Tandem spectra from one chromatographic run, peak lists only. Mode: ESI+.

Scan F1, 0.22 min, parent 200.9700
- x: 84.960 i: 16
- x: 116.988 i: 5
- x: 134.999 i: 23
- x: 153.009 i: 9
- x: 162.994 i: 26
- x: 172.978 i: 12
- x: 190.989 i: 100
- x: 191.990 i: 9
- x: 200.973 i: 23

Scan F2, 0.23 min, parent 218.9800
- x: 84.081 i: 2
- x: 84.960 i: 7
- x: 116.988 i: 1
- x: 130.086 i: 1
- x: 134.999 i: 2
- x: 162.994 i: 3
- x: 172.978 i: 3
- x: 182.962 i: 1
- x: 190.953 i: 1
- x: 190.989 i: 17
- x: 191.990 i: 2
- x: 200.973 i: 17
- x: 201.974 i: 2
- x: 218.984 i: 100

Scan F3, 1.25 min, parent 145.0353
- x: 84.960 i: 100
- x: 102.970 i: 14
- x: 117.070 i: 4
- x: 120.981 i: 5
- x: 121.966 i: 12
- x: 122.019 i: 65

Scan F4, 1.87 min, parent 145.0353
- x: 84.960 i: 100
- x: 102.970 i: 17
- x: 120.981 i: 6
- x: 121.966 i: 15
- x: 122.019 i: 59

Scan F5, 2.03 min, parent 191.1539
- x: 116.966 i: 4
- x: 133.065 i: 5
- x: 134.877 i: 2
- x: 139.983 i: 3
- x: 145.100 i: 3
- x: 146.060 i: 12
- x: 147.091 i: 3
- x: 154.969 i: 3
- x: 167.977 i: 10
- x: 191.154 i: 100

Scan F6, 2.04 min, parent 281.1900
- x: 51.905 i: 2
- x: 100.076 i: 3
- x: 181.134 i: 4
- x: 195.113 i: 11
- x: 281.186 i: 100

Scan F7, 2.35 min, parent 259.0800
- x: 170.072 i: 2
- x: 188.082 i: 16
- x: 214.061 i: 2
- x: 216.079 i: 2
- x: 232.072 i: 13
- x: 234.087 i: 1
- x: 259.083 i: 100

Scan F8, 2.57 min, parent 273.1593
- x: 53.930 i: 2
- x: 55.055 i: 1
- x: 81.985 i: 1
- x: 84.960 i: 2
- x: 228.102 i: 2
- x: 232.927 i: 3
- x: 273.159 i: 100

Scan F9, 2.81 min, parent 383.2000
- x: 56.969 i: 5
- x: 70.065 i: 6
- x: 84.081 i: 11
- x: 116.071 i: 6
- x: 117.994 i: 6
- x: 143.086 i: 6
- x: 191.070 i: 11
- x: 270.038 i: 6
- x: 383.205 i: 100

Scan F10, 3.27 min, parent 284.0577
- x: 67.055 i: 4
- x: 107.050 i: 17
- x: 123.044 i: 4
- x: 206.083 i: 5
- x: 225.093 i: 6
- x: 243.030 i: 9
- x: 261.042 i: 100
- x: 267.102 i: 14

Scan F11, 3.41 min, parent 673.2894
- x: 343.165 i: 34
- x: 344.173 i: 100
- x: 345.176 i: 10
- x: 673.288 i: 11

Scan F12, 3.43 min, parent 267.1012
- x: 107.049 i: 29
- x: 136.976 i: 7
- x: 207.081 i: 35
- x: 221.096 i: 65
- x: 225.091 i: 62
- x: 231.173 i: 8
- x: 239.108 i: 9
- x: 249.091 i: 100
- x: 249.149 i: 12

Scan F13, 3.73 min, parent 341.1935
- x: 66.039 i: 5
- x: 90.871 i: 6
- x: 107.086 i: 6
- x: 126.092 i: 6
- x: 156.139 i: 10
- x: 242.731 i: 5
- x: 341.194 i: 100

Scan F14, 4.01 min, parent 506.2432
- x: 84.960 i: 9
- x: 313.176 i: 4
- x: 383.194 i: 9
- x: 401.199 i: 15
- x: 419.212 i: 12
- x: 437.222 i: 5
- x: 465.215 i: 25
- x: 483.227 i: 100
- x: 484.232 i: 10
- x: 501.242 i: 9
- x: 506.246 i: 5

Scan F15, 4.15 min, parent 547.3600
- x: 379.245 i: 5
- x: 483.228 i: 19
- x: 547.363 i: 100

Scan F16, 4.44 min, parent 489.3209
- x: 95.086 i: 49
- x: 107.086 i: 54
- x: 119.086 i: 49
- x: 135.117 i: 54
- x: 145.101 i: 60
- x: 149.096 i: 97
- x: 159.117 i: 59
- x: 161.132 i: 51
- x: 171.118 i: 45
- x: 173.133 i: 100
- x: 185.133 i: 96
- x: 199.148 i: 67
- x: 217.160 i: 45
- x: 489.315 i: 53

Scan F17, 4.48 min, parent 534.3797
- x: 84.081 i: 24
- x: 140.068 i: 12
- x: 144.102 i: 100
- x: 362.231 i: 20
- x: 447.241 i: 12
- x: 465.254 i: 19
- x: 534.387 i: 16

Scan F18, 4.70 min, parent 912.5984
- x: 431.277 i: 64
- x: 432.281 i: 8
- x: 503.293 i: 4
- x: 504.312 i: 100
- x: 505.316 i: 17

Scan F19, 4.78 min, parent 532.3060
- x: 105.050 i: 3
- x: 532.304 i: 100

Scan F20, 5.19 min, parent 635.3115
- x: 105.066 i: 5
- x: 176.211 i: 6
- x: 224.060 i: 24
- x: 242.070 i: 7
- x: 243.202 i: 6
- x: 290.803 i: 6
- x: 331.133 i: 18
- x: 348.132 i: 7
- x: 349.144 i: 100
- x: 367.154 i: 23
- x: 372.156 i: 5
- x: 404.274 i: 7
- x: 456.947 i: 6
- x: 567.208 i: 6

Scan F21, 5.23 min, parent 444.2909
- x: 76.057 i: 9
- x: 78.057 i: 7
- x: 93.070 i: 9
- x: 95.086 i: 11
- x: 96.024 i: 7
- x: 107.085 i: 14
- x: 119.086 i: 9
- x: 121.101 i: 11
- x: 149.096 i: 18
- x: 201.164 i: 10
- x: 294.204 i: 8
- x: 409.306 i: 9
- x: 424.173 i: 8
- x: 444.292 i: 100

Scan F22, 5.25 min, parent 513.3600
- x: 53.002 i: 4
- x: 55.982 i: 4
- x: 75.026 i: 7
- x: 121.065 i: 5
- x: 133.100 i: 5
- x: 161.133 i: 5
- x: 171.138 i: 31
- x: 345.237 i: 5
- x: 441.336 i: 11
- x: 442.342 i: 8
- x: 455.739 i: 6
- x: 470.449 i: 5
- x: 513.363 i: 100

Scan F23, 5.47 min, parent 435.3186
- x: 109.101 i: 3
- x: 169.047 i: 3
- x: 417.314 i: 4
- x: 435.321 i: 100

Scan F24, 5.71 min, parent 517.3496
- x: 58.021 i: 5
- x: 104.107 i: 22
- x: 184.074 i: 23
- x: 186.916 i: 6
- x: 517.351 i: 100

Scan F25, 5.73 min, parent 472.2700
- x: 80.948 i: 100
- x: 395.226 i: 5
- x: 413.236 i: 23
- x: 431.246 i: 26
- x: 437.264 i: 12
- x: 449.257 i: 41
- x: 467.269 i: 7

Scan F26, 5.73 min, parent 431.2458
- x: 60.876 i: 6
- x: 63.824 i: 5
- x: 64.798 i: 5
- x: 68.719 i: 5
- x: 71.356 i: 5
- x: 217.079 i: 8
- x: 413.236 i: 94
- x: 431.247 i: 100

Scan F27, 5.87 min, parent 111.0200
- x: 77.999 i: 13
- x: 87.004 i: 100
- x: 88.004 i: 60
- x: 89.002 i: 8
- x: 96.009 i: 9
- x: 97.010 i: 28

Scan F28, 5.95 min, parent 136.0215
- x: 60.043 i: 3
- x: 67.055 i: 3
- x: 71.030 i: 4
- x: 79.055 i: 5
- x: 81.071 i: 5
- x: 91.055 i: 5
- x: 93.070 i: 4
- x: 107.050 i: 4
- x: 107.086 i: 7
- x: 109.065 i: 4
- x: 114.851 i: 3
- x: 136.022 i: 100

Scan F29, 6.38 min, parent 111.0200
- x: 77.999 i: 9
- x: 87.004 i: 99
- x: 88.004 i: 100
- x: 89.002 i: 15
- x: 96.009 i: 14
- x: 97.010 i: 45
- x: 98.007 i: 9

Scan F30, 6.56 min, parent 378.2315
- x: 56.985 i: 6
- x: 58.901 i: 6
- x: 69.030 i: 5
- x: 243.091 i: 12
- x: 319.194 i: 32
- x: 337.205 i: 100
- x: 355.218 i: 42

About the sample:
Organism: Rattus norvegicus
Mass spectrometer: Q Exactive
Study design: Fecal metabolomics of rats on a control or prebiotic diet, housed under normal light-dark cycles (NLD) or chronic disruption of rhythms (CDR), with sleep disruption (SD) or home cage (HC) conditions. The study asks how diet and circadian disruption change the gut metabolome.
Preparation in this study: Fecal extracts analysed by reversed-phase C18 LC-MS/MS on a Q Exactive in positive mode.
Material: feces
Treatment: control diet
Dataset: ONR Primary - Rat - fecal
